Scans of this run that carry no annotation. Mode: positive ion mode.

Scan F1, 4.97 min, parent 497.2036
peaks = {
    89.055: 3,
    117.065: 2,
    259.092: 52,
    260.095: 9,
    261.106: 100,
    262.111: 15,
    317.136: 4,
    377.157: 6,
    437.175: 6,
    497.201: 4
}

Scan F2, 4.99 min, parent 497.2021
peaks = {
    117.065: 5,
    175.110: 4,
    257.110: 3,
    259.092: 18,
    260.091: 3,
    261.107: 100,
    262.110: 11,
    317.131: 4,
    377.160: 8,
    437.177: 11
}

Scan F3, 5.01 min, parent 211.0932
peaks = {
    91.063: 5,
    95.047: 7,
    105.028: 100,
    105.067: 5,
    106.032: 22,
    111.074: 5,
    148.974: 4,
    149.054: 10,
    193.067: 4,
    197.019: 5
}

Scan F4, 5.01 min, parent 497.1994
peaks = {
    117.067: 7,
    175.108: 11,
    257.111: 5,
    259.095: 21,
    261.107: 100,
    262.110: 15,
    317.131: 7,
    377.154: 21,
    437.181: 19,
    497.198: 24
}

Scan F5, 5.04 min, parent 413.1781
peaks = {
    100.067: 6,
    105.029: 39,
    113.054: 16,
    129.066: 6,
    133.095: 7,
    149.056: 100,
    150.059: 12,
    175.107: 8,
    215.021: 6,
    354.207: 6
}

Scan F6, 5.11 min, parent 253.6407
peaks = {
    91.049: 9,
    105.029: 100,
    106.035: 7,
    115.071: 10,
    125.092: 7,
    155.068: 7,
    163.073: 19,
    183.114: 7,
    197.113: 7,
    215.126: 11
}

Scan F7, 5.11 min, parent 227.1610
peaks = {
    105.028: 100,
    106.040: 8,
    109.095: 7,
    149.056: 59,
    150.073: 7,
    171.120: 9,
    181.035: 8,
    184.000: 7,
    197.006: 9,
    215.015: 7
}

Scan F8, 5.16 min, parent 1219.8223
peaks = {
    353.243: 20,
    354.250: 12,
    389.267: 69,
    390.270: 16,
    407.277: 100,
    408.279: 24,
    795.547: 12,
    813.549: 92,
    814.551: 52,
    815.557: 17
}

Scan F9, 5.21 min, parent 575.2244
peaks = {
    164.916: 2,
    177.107: 2,
    233.075: 3,
    261.107: 61,
    262.109: 4,
    337.102: 100,
    338.106: 24,
    365.133: 26,
    366.134: 6,
    505.311: 2
}

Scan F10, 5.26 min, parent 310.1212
peaks = {
    86.984: 9,
    100.017: 33,
    116.012: 100,
    117.018: 7,
    118.027: 38,
    134.033: 9,
    166.954: 95,
    168.950: 7,
    184.961: 9,
    215.025: 7
}

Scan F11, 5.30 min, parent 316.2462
peaks = {
    77.035: 4,
    105.029: 100,
    106.031: 8,
    149.056: 80,
    149.093: 3,
    150.059: 10,
    151.061: 5,
    216.118: 2,
    235.083: 8,
    263.203: 3
}

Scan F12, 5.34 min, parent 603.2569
peaks = {
    131.067: 3,
    253.196: 3,
    259.094: 3,
    261.072: 3,
    261.107: 22,
    337.100: 4,
    365.134: 100,
    366.137: 17,
    367.117: 7,
    367.171: 4
}

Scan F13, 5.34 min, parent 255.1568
peaks = {
    77.033: 9,
    95.044: 13,
    105.029: 100,
    105.067: 10,
    106.036: 19,
    107.084: 7,
    119.048: 15,
    120.090: 14,
    163.076: 13,
    178.999: 8
}

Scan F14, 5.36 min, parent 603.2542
peaks = {
    133.084: 4,
    177.108: 5,
    207.048: 3,
    261.107: 23,
    287.142: 4,
    337.099: 6,
    365.134: 100,
    365.193: 3,
    366.137: 15,
    367.110: 4
}

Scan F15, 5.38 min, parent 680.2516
peaks = {
    133.080: 2,
    175.102: 2,
    210.116: 2,
    335.214: 2,
    337.102: 49,
    338.104: 14,
    339.104: 2,
    365.133: 100,
    366.136: 27,
    367.136: 6
}

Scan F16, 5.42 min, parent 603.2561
peaks = {
    87.039: 5,
    149.055: 5,
    157.086: 4,
    261.106: 24,
    265.142: 4,
    299.136: 5,
    337.102: 6,
    355.259: 5,
    365.133: 100,
    366.133: 14
}

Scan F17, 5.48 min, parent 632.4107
peaks = {
    355.260: 100,
    356.264: 27,
    357.267: 4,
    373.271: 37,
    374.274: 11,
    419.259: 5,
    428.264: 7,
    437.269: 6,
    447.238: 8,
    465.250: 13
}

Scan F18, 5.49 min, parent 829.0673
peaks = {
    355.261: 48,
    356.266: 6,
    373.271: 100,
    374.275: 13,
    391.282: 17,
    424.303: 24,
    426.319: 39,
    799.565: 10,
    817.579: 37,
    818.583: 15
}

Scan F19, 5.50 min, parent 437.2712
peaks = {
    227.125: 5,
    254.200: 5,
    337.253: 6,
    355.261: 100,
    356.264: 24,
    357.266: 5,
    409.178: 5,
    427.194: 4,
    429.230: 11,
    435.270: 7
}

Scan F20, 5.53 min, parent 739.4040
peaks = {
    121.023: 12,
    133.083: 4,
    149.056: 65,
    150.060: 8,
    165.051: 100,
    166.053: 11,
    355.260: 23,
    356.267: 6,
    373.270: 10,
    465.251: 3
}

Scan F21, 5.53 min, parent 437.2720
peaks = {
    245.141: 8,
    355.260: 100,
    356.264: 16,
    381.310: 10,
    399.228: 8,
    399.322: 8,
    409.181: 8,
    419.258: 10,
    429.235: 12,
    435.282: 7
}

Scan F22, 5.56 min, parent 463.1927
peaks = {
    149.057: 4,
    181.088: 2,
    227.178: 3,
    233.077: 7,
    234.078: 3,
    339.266: 2,
    341.148: 2,
    347.107: 24,
    348.113: 2,
    463.192: 100
}

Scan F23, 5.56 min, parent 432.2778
peaks = {
    107.080: 18,
    141.088: 19,
    157.095: 22,
    159.115: 19,
    161.127: 22,
    206.126: 25,
    251.086: 18,
    429.281: 32,
    430.280: 39,
    432.276: 100
}

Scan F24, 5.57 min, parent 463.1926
peaks = {
    149.058: 2,
    163.109: 2,
    233.077: 8,
    234.079: 3,
    251.166: 2,
    261.101: 3,
    271.112: 2,
    347.107: 29,
    348.107: 6,
    463.192: 100
}

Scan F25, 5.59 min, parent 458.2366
peaks = {
    105.029: 41,
    149.057: 100,
    150.062: 8,
    159.063: 12,
    162.108: 23,
    163.074: 11,
    215.023: 5,
    233.066: 9,
    261.107: 9,
    399.075: 5
}

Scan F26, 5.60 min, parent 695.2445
peaks = {
    133.082: 3,
    149.057: 4,
    165.051: 3,
    353.099: 50,
    354.099: 8,
    355.101: 3,
    365.132: 100,
    366.139: 20,
    367.117: 17,
    369.090: 3
}

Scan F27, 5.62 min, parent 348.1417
peaks = {
    105.029: 71,
    106.034: 7,
    121.023: 83,
    122.027: 7,
    135.040: 5,
    137.018: 10,
    149.056: 100,
    150.059: 7,
    165.050: 94,
    166.057: 8
}

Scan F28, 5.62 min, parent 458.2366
peaks = {
    105.029: 40,
    125.088: 8,
    149.056: 100,
    150.059: 10,
    162.109: 31,
    163.071: 40,
    211.130: 10,
    223.046: 9,
    233.077: 12,
    298.143: 9
}

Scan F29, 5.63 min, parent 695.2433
peaks = {
    89.055: 5,
    177.108: 8,
    184.074: 4,
    353.096: 71,
    354.100: 12,
    365.132: 100,
    366.137: 25,
    367.114: 18,
    383.141: 8,
    679.406: 6
}

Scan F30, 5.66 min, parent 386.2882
peaks = {
    95.081: 100,
    97.094: 13,
    109.097: 69,
    110.101: 19,
    123.110: 14,
    144.097: 40,
    165.162: 22,
    183.170: 30,
    219.054: 21,
    386.286: 48
}

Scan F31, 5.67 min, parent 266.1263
peaks = {
    89.018: 69,
    99.003: 31,
    162.988: 24,
    165.003: 22,
    167.057: 21,
    180.999: 23,
    183.028: 24,
    190.986: 30,
    219.052: 64,
    237.062: 100
}

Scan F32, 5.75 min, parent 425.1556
peaks = {
    135.114: 13,
    152.990: 11,
    162.975: 19,
    164.079: 12,
    180.988: 26,
    237.090: 18,
    293.167: 14,
    337.103: 12,
    356.080: 11,
    425.155: 100
}

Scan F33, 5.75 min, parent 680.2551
peaks = {
    89.055: 2,
    243.095: 2,
    337.102: 54,
    338.109: 9,
    365.133: 100,
    366.138: 26,
    367.112: 2,
    367.143: 3,
    385.183: 2,
    445.229: 2
}

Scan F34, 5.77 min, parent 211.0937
peaks = {
    77.053: 8,
    84.929: 8,
    90.902: 8,
    95.030: 9,
    105.029: 100,
    106.029: 14,
    111.076: 9,
    136.118: 9,
    142.010: 9,
    149.056: 12
}

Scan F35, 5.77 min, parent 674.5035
peaks = {
    117.087: 50,
    133.082: 27,
    149.056: 39,
    163.071: 100,
    175.130: 17,
    233.175: 16,
    253.155: 47,
    333.200: 23,
    337.101: 35,
    365.133: 77
}

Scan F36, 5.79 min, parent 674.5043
peaks = {
    117.087: 96,
    133.082: 29,
    163.072: 100,
    175.128: 55,
    177.104: 19,
    187.111: 19,
    233.174: 41,
    337.104: 53,
    365.134: 96,
    674.503: 24
}

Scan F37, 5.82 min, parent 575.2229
peaks = {
    166.081: 3,
    233.071: 5,
    261.106: 58,
    262.110: 7,
    337.103: 100,
    337.255: 3,
    338.109: 23,
    365.133: 37,
    366.139: 11,
    502.327: 4
}

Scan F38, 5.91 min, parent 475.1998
peaks = {
    105.028: 20,
    149.055: 100,
    150.059: 16,
    161.032: 10,
    249.105: 13,
    257.094: 7,
    261.105: 22,
    355.165: 10,
    415.189: 7,
    475.197: 9
}

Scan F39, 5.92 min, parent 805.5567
peaks = {
    115.079: 11,
    133.083: 16,
    179.110: 9,
    237.143: 12,
    379.114: 10,
    413.264: 100,
    414.264: 26,
    415.281: 59,
    431.264: 11,
    803.460: 11
}

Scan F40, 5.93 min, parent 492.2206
peaks = {
    105.029: 19,
    106.033: 1,
    149.019: 6,
    149.056: 100,
    150.059: 12,
    163.068: 2,
    193.048: 5,
    193.083: 6,
    233.077: 2,
    413.228: 1
}

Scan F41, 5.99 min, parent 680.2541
peaks = {
    335.213: 3,
    337.102: 68,
    337.220: 3,
    338.105: 17,
    365.133: 100,
    366.095: 3,
    366.138: 28,
    367.140: 4,
    677.442: 7,
    678.435: 3
}

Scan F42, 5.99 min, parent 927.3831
peaks = {
    219.139: 4,
    547.303: 4,
    704.270: 4,
    807.359: 5,
    867.358: 15,
    868.364: 10,
    869.371: 4,
    923.010: 11,
    924.007: 4,
    927.385: 100
}

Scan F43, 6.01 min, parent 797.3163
peaks = {
    177.110: 29,
    193.122: 12,
    337.110: 14,
    337.231: 12,
    340.150: 11,
    378.230: 12,
    601.951: 13,
    737.291: 61,
    738.293: 19,
    797.319: 100
}

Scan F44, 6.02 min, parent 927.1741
peaks = {
    365.125: 3,
    366.131: 2,
    425.128: 3,
    426.140: 3,
    807.155: 4,
    867.166: 17,
    868.169: 5,
    869.164: 3,
    922.816: 3,
    927.174: 100
}

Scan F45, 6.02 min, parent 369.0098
peaks = {
    85.005: 11,
    105.006: 17,
    106.959: 10,
    134.953: 19,
    149.025: 20,
    152.959: 100,
    162.938: 47,
    180.947: 56,
    216.999: 17,
    336.254: 8
}

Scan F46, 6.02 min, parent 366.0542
peaks = {
    105.005: 81,
    106.011: 11,
    106.963: 9,
    134.950: 15,
    149.022: 88,
    150.026: 13,
    152.957: 100,
    162.938: 31,
    180.944: 33,
    190.909: 9
}

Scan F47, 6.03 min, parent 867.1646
peaks = {
    145.065: 4,
    157.065: 4,
    191.163: 4,
    247.072: 4,
    297.117: 4,
    365.126: 5,
    807.158: 16,
    808.160: 5,
    809.153: 4,
    867.168: 100
}

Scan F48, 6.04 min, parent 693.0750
peaks = {
    149.029: 5,
    195.092: 4,
    211.100: 3,
    337.026: 100,
    338.029: 21,
    345.092: 4,
    365.054: 4,
    379.027: 19,
    380.031: 8,
    381.045: 5
}

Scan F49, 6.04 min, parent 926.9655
peaks = {
    365.043: 3,
    425.037: 3,
    426.039: 2,
    486.032: 2,
    806.981: 4,
    807.973: 2,
    866.974: 20,
    867.976: 7,
    868.978: 3,
    926.964: 100
}

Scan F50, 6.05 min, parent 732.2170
peaks = {
    117.033: 27,
    133.021: 14,
    175.049: 17,
    233.067: 35,
    240.044: 8,
    291.081: 9,
    364.932: 25,
    364.965: 15,
    389.016: 100,
    390.021: 14
}

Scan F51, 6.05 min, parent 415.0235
peaks = {
    91.010: 7,
    104.981: 8,
    107.032: 22,
    117.011: 5,
    119.028: 100,
    120.033: 6,
    135.017: 7,
    146.973: 5,
    148.988: 10,
    248.996: 5
}

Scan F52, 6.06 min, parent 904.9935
peaks = {
    221.030: 18,
    305.051: 35,
    306.049: 26,
    323.055: 21,
    365.040: 100,
    366.052: 38,
    425.039: 65,
    426.042: 31,
    485.032: 52,
    545.025: 22
}

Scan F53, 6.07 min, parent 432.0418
peaks = {
    91.008: 8,
    107.033: 32,
    119.028: 100,
    120.030: 9,
    128.991: 5,
    135.016: 58,
    204.988: 4,
    225.004: 6,
    265.022: 11,
    357.062: 4
}

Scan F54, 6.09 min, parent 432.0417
peaks = {
    107.031: 35,
    119.027: 100,
    135.016: 78,
    136.016: 16,
    148.988: 25,
    221.016: 17,
    257.018: 11,
    265.024: 32,
    266.022: 10,
    357.070: 13
}

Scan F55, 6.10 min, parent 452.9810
peaks = {
    93.023: 13,
    121.007: 14,
    141.002: 11,
    145.026: 12,
    159.039: 11,
    178.964: 10,
    187.062: 10,
    235.097: 10,
    255.088: 12,
    452.982: 100
}

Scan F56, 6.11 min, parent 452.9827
peaks = {
    104.982: 17,
    148.989: 9,
    149.991: 9,
    178.963: 9,
    221.018: 9,
    249.019: 9,
    255.092: 10,
    364.437: 9,
    383.154: 11,
    452.984: 100
}

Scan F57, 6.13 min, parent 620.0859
peaks = {
    189.024: 100,
    227.024: 94,
    245.024: 23,
    371.046: 24,
    380.958: 35,
    397.038: 99,
    398.045: 23,
    415.042: 90,
    416.041: 27,
    567.063: 23
}

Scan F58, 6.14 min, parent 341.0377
peaks = {
    84.986: 16,
    104.982: 100,
    136.857: 46,
    162.997: 37,
    173.053: 14,
    174.893: 24,
    190.864: 31,
    208.868: 34,
    227.078: 30,
    341.036: 21
}

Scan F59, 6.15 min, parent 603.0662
peaks = {
    148.988: 26,
    189.023: 29,
    227.022: 33,
    260.987: 27,
    357.115: 11,
    364.968: 100,
    365.974: 17,
    397.043: 15,
    415.041: 18,
    469.089: 11
}

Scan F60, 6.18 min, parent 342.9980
peaks = {
    91.006: 5,
    94.025: 5,
    104.982: 100,
    105.046: 5,
    105.984: 11,
    125.035: 5,
    154.856: 8,
    163.000: 23,
    164.004: 9,
    190.865: 9
}

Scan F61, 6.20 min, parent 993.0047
peaks = {
    357.196: 100,
    358.200: 31,
    375.202: 32,
    415.187: 49,
    416.190: 16,
    433.193: 29,
    785.414: 28,
    796.399: 13,
    796.901: 18,
    807.389: 44
}

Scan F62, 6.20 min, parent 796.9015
peaks = {
    357.196: 100,
    358.200: 28,
    375.200: 7,
    397.177: 4,
    415.185: 33,
    416.189: 8,
    433.190: 13,
    434.192: 4,
    771.376: 7,
    789.375: 4
}

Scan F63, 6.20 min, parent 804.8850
peaks = {
    357.197: 100,
    358.199: 31,
    375.202: 20,
    376.207: 5,
    393.207: 6,
    410.232: 6,
    415.187: 55,
    416.189: 9,
    433.193: 27,
    434.198: 4
}

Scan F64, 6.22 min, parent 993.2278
peaks = {
    357.275: 100,
    358.284: 37,
    415.279: 59,
    511.272: 46,
    571.290: 68,
    601.357: 61,
    602.354: 37,
    631.317: 50,
    811.370: 41,
    871.388: 56
}

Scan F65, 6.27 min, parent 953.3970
peaks = {
    151.072: 8,
    217.133: 6,
    247.166: 6,
    304.171: 6,
    357.275: 6,
    375.194: 6,
    419.237: 6,
    476.021: 6,
    893.375: 9,
    953.396: 100
}

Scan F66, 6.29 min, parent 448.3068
peaks = {
    117.066: 19,
    145.059: 88,
    149.055: 100,
    150.057: 18,
    163.072: 51,
    166.052: 26,
    320.285: 14,
    366.298: 99,
    367.304: 18,
    431.241: 24
}

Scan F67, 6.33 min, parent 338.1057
peaks = {
    93.081: 24,
    105.030: 92,
    120.047: 22,
    123.112: 23,
    149.060: 24,
    151.052: 17,
    151.065: 21,
    177.054: 17,
    218.013: 17,
    338.103: 100
}

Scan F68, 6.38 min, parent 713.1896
peaks = {
    149.057: 7,
    337.103: 8,
    371.076: 4,
    389.091: 5,
    399.074: 100,
    400.079: 21,
    401.074: 6,
    411.056: 4,
    417.083: 63,
    418.086: 16
}

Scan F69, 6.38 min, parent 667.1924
peaks = {
    334.095: 6,
    337.102: 13,
    351.118: 20,
    353.075: 100,
    354.081: 16,
    355.078: 7,
    355.212: 6,
    373.224: 24,
    374.228: 6,
    665.447: 8
}

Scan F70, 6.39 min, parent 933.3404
peaks = {
    113.054: 3,
    133.081: 5,
    177.110: 4,
    469.046: 7,
    619.222: 100,
    620.225: 29,
    621.240: 7,
    637.234: 14,
    638.234: 8,
    732.268: 3
}

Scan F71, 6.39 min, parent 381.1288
peaks = {
    105.030: 10,
    106.032: 3,
    119.085: 4,
    133.100: 3,
    149.054: 12,
    157.059: 3,
    163.051: 3,
    199.042: 11,
    253.056: 4,
    381.127: 100
}

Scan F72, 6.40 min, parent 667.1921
peaks = {
    337.102: 20,
    351.118: 17,
    353.076: 100,
    354.079: 15,
    355.074: 9,
    371.212: 4,
    373.223: 14,
    374.229: 5,
    391.234: 7,
    665.440: 12
}

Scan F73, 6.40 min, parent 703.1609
peaks = {
    133.082: 12,
    149.056: 53,
    285.059: 6,
    389.045: 25,
    389.200: 8,
    390.048: 11,
    407.054: 100,
    408.056: 16,
    409.052: 29,
    410.056: 7
}

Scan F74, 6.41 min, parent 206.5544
peaks = {
    105.028: 100,
    129.067: 14,
    135.095: 18,
    135.116: 18,
    145.065: 16,
    149.078: 18,
    150.068: 19,
    179.003: 48,
    183.997: 16,
    197.011: 48
}

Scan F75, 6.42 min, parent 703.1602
peaks = {
    133.082: 5,
    149.056: 23,
    337.100: 7,
    389.044: 24,
    389.191: 6,
    391.043: 7,
    407.054: 100,
    408.060: 16,
    409.055: 31,
    425.064: 5
}

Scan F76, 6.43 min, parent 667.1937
peaks = {
    149.054: 4,
    337.102: 100,
    338.105: 20,
    339.105: 3,
    351.082: 4,
    351.117: 4,
    353.077: 32,
    354.078: 6,
    373.227: 5,
    665.444: 10
}

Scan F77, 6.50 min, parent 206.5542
peaks = {
    105.029: 100,
    147.986: 7,
    150.066: 9,
    160.988: 35,
    179.000: 23,
    197.010: 49,
    197.979: 7,
    198.009: 8,
    199.044: 7,
    202.008: 43
}

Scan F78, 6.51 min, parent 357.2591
peaks = {
    105.029: 40,
    107.080: 6,
    133.062: 5,
    149.056: 10,
    162.994: 4,
    163.072: 11,
    178.997: 3,
    188.061: 4,
    339.229: 3,
    357.258: 100
}

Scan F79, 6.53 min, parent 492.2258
peaks = {
    105.030: 15,
    149.057: 69,
    274.092: 7,
    334.094: 86,
    335.099: 7,
    371.083: 9,
    459.130: 7,
    475.102: 10,
    489.336: 100,
    490.343: 45
}

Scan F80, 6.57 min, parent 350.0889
peaks = {
    105.028: 32,
    121.024: 56,
    122.028: 7,
    149.056: 100,
    150.059: 13,
    165.051: 92,
    166.053: 15,
    230.066: 8,
    233.075: 90,
    334.307: 6
}

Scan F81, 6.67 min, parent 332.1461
peaks = {
    105.030: 69,
    106.033: 6,
    119.044: 5,
    120.048: 4,
    121.024: 13,
    149.056: 100,
    150.060: 12,
    163.076: 2,
    164.074: 4,
    165.051: 4
}

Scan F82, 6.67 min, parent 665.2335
peaks = {
    133.083: 3,
    323.197: 3,
    335.121: 2,
    337.101: 60,
    338.106: 10,
    345.177: 15,
    346.181: 3,
    351.117: 100,
    352.122: 19,
    353.123: 4
}

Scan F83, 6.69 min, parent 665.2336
peaks = {
    211.069: 4,
    323.198: 4,
    335.120: 3,
    337.102: 73,
    338.106: 12,
    345.177: 35,
    346.181: 4,
    351.117: 100,
    352.121: 21,
    353.126: 4
}

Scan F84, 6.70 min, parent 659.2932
peaks = {
    133.081: 6,
    136.996: 4,
    149.056: 21,
    289.115: 8,
    323.198: 5,
    335.123: 5,
    337.103: 14,
    345.177: 100,
    346.181: 12,
    351.120: 9
}

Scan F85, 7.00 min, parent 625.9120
peaks = {
    89.054: 24,
    133.082: 100,
    147.078: 19,
    165.087: 33,
    177.109: 65,
    221.136: 24,
    247.203: 47,
    273.218: 19,
    291.229: 58,
    592.352: 19
}

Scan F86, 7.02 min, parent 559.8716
peaks = {
    89.055: 23,
    121.061: 29,
    133.082: 100,
    165.087: 34,
    177.107: 77,
    209.115: 23,
    221.136: 24,
    247.203: 60,
    291.229: 75,
    292.233: 16
}

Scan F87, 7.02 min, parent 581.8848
peaks = {
    89.055: 29,
    121.060: 29,
    131.065: 18,
    133.082: 100,
    165.087: 39,
    175.094: 19,
    177.108: 79,
    221.134: 20,
    247.203: 44,
    291.229: 69
}

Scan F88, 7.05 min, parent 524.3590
peaks = {
    105.029: 34,
    133.082: 11,
    163.072: 63,
    291.230: 11,
    293.119: 11,
    354.136: 75,
    355.137: 24,
    487.158: 100,
    488.160: 35,
    489.159: 18
}

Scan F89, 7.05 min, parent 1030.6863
peaks = {
    133.082: 20,
    175.093: 9,
    177.108: 16,
    219.120: 5,
    291.229: 11,
    335.252: 5,
    691.312: 12,
    1013.658: 13,
    1014.662: 6,
    1030.687: 100
}

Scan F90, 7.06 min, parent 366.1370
peaks = {
    105.028: 41,
    106.033: 5,
    107.033: 7,
    163.074: 13,
    182.997: 5,
    208.141: 6,
    219.011: 7,
    243.092: 18,
    274.152: 5,
    366.139: 100
}

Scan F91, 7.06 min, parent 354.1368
peaks = {
    105.029: 100,
    106.034: 12,
    163.072: 41,
    164.076: 4,
    181.032: 5,
    199.043: 15,
    281.099: 4,
    303.068: 10,
    325.091: 5,
    343.099: 7
}

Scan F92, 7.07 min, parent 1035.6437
peaks = {
    133.082: 3,
    177.112: 4,
    691.312: 7,
    692.323: 5,
    693.315: 3,
    1030.692: 3,
    1031.692: 12,
    1032.693: 7,
    1033.692: 4,
    1035.646: 100
}

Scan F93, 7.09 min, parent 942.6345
peaks = {
    89.056: 7,
    133.082: 32,
    175.093: 10,
    177.109: 21,
    247.203: 10,
    291.228: 28,
    335.253: 8,
    925.608: 19,
    926.614: 7,
    942.636: 100
}

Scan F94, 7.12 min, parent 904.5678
peaks = {
    133.081: 4,
    177.106: 3,
    335.252: 2,
    365.134: 2,
    572.742: 2,
    684.296: 2,
    692.788: 2,
    883.585: 2,
    900.616: 7,
    904.567: 100
}

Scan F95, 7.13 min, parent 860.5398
peaks = {
    131.065: 2,
    133.082: 7,
    163.073: 3,
    177.110: 4,
    191.102: 2,
    275.199: 2,
    365.126: 2,
    856.590: 2,
    857.586: 2,
    860.541: 100
}

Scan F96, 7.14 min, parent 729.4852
peaks = {
    89.055: 9,
    133.081: 30,
    177.109: 34,
    261.216: 14,
    305.240: 11,
    365.135: 11,
    383.105: 14,
    388.300: 12,
    727.456: 100,
    729.480: 23
}

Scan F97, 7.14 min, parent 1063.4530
peaks = {
    721.307: 100,
    721.555: 3,
    722.311: 43,
    723.310: 13,
    725.305: 3,
    739.314: 39,
    740.317: 15,
    741.315: 6,
    1059.706: 6,
    1060.702: 5
}

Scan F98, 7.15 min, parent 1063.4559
peaks = {
    721.306: 100,
    722.310: 43,
    723.306: 15,
    724.311: 4,
    739.317: 46,
    740.323: 19,
    741.310: 4,
    1059.705: 9,
    1060.706: 8,
    1061.703: 5
}

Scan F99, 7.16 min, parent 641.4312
peaks = {
    133.083: 10,
    163.072: 100,
    164.075: 7,
    177.108: 9,
    221.135: 5,
    261.218: 6,
    305.247: 7,
    365.137: 8,
    627.467: 5,
    639.402: 23
}

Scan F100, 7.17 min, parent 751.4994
peaks = {
    131.065: 26,
    133.082: 82,
    163.072: 100,
    175.092: 23,
    177.109: 69,
    291.230: 35,
    292.232: 21,
    365.130: 29,
    411.126: 68,
    749.503: 47
}

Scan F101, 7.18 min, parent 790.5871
peaks = {
    131.067: 23,
    133.082: 100,
    177.107: 49,
    184.070: 48,
    365.132: 30,
    445.232: 47,
    773.554: 34,
    787.464: 67,
    788.460: 46,
    790.583: 89
}

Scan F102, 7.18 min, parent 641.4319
peaks = {
    89.055: 11,
    133.083: 20,
    163.072: 100,
    164.076: 9,
    175.093: 7,
    177.108: 21,
    261.217: 11,
    305.246: 10,
    365.137: 13,
    639.408: 50
}

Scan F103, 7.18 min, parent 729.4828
peaks = {
    133.082: 5,
    177.109: 5,
    305.246: 3,
    365.133: 5,
    384.106: 2,
    385.180: 2,
    385.303: 3,
    389.263: 2,
    726.331: 2,
    727.458: 100
}

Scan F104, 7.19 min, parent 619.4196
peaks = {
    133.081: 21,
    163.071: 10,
    177.107: 12,
    221.136: 12,
    261.216: 9,
    305.247: 6,
    321.237: 16,
    365.133: 100,
    617.370: 6,
    617.421: 43
}

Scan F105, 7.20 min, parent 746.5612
peaks = {
    133.084: 90,
    177.109: 57,
    184.070: 27,
    221.135: 36,
    271.259: 28,
    403.283: 54,
    729.534: 42,
    743.438: 74,
    744.441: 40,
    746.563: 100
}

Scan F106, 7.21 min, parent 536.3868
peaks = {
    105.030: 28,
    133.082: 24,
    163.072: 56,
    301.106: 33,
    362.125: 100,
    363.131: 18,
    503.136: 67,
    504.137: 25,
    521.147: 31,
    522.151: 15
}

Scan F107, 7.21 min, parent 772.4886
peaks = {
    133.082: 14,
    163.072: 12,
    177.108: 9,
    184.071: 44,
    365.133: 21,
    426.258: 9,
    427.102: 19,
    428.104: 12,
    445.113: 25,
    772.489: 100
}

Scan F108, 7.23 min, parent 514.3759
peaks = {
    89.056: 20,
    133.082: 100,
    163.072: 53,
    177.107: 83,
    221.137: 19,
    301.108: 30,
    327.197: 20,
    362.124: 58,
    495.386: 18,
    503.132: 33
}

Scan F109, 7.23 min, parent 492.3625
peaks = {
    89.054: 20,
    133.082: 100,
    155.102: 16,
    163.071: 13,
    177.109: 75,
    221.136: 25,
    265.162: 11,
    307.265: 14,
    331.174: 15,
    362.120: 14
}

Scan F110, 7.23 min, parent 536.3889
peaks = {
    105.029: 30,
    133.082: 24,
    163.072: 45,
    177.108: 33,
    301.107: 26,
    362.125: 100,
    363.132: 22,
    503.134: 44,
    504.143: 11,
    521.147: 21
}

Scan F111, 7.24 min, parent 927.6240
peaks = {
    133.081: 12,
    177.106: 7,
    221.131: 4,
    265.162: 2,
    724.445: 2,
    906.654: 4,
    923.672: 10,
    924.672: 9,
    925.678: 3,
    927.622: 100
}

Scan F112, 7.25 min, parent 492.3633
peaks = {
    89.053: 15,
    117.086: 23,
    133.082: 100,
    163.073: 20,
    175.093: 14,
    177.109: 83,
    221.134: 24,
    265.160: 13,
    283.170: 21,
    333.184: 15
}

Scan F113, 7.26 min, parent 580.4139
peaks = {
    89.056: 13,
    133.082: 91,
    134.086: 13,
    144.075: 14,
    177.109: 100,
    200.127: 12,
    221.136: 25,
    283.173: 17,
    305.246: 14,
    365.138: 26
}

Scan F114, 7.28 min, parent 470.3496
peaks = {
    87.039: 10,
    89.056: 30,
    133.082: 100,
    177.108: 62,
    178.115: 13,
    219.125: 12,
    221.133: 25,
    283.173: 14,
    333.189: 17,
    451.367: 12
}

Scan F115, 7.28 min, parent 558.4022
peaks = {
    89.054: 28,
    105.029: 18,
    133.082: 100,
    149.055: 63,
    163.072: 71,
    177.109: 61,
    193.083: 29,
    221.138: 19,
    283.171: 15,
    365.156: 49
}

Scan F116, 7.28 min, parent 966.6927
peaks = {
    89.054: 12,
    117.087: 17,
    133.082: 58,
    177.109: 48,
    183.207: 14,
    221.136: 14,
    265.162: 11,
    482.320: 12,
    949.655: 15,
    966.692: 100
}

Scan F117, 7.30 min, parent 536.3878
peaks = {
    89.055: 28,
    117.087: 11,
    133.082: 100,
    134.084: 16,
    177.109: 66,
    221.135: 21,
    239.147: 12,
    261.106: 26,
    315.286: 10,
    337.205: 17
}

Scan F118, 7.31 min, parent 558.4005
peaks = {
    89.054: 9,
    105.029: 10,
    133.083: 34,
    149.056: 82,
    163.071: 100,
    177.108: 31,
    193.083: 32,
    221.136: 14,
    307.114: 12,
    365.156: 35
}

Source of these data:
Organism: Homo sapiens
Acquired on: maXis
Study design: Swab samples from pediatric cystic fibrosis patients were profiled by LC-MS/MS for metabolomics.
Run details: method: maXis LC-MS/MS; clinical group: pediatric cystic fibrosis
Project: Pediatric CF samples
MassIVE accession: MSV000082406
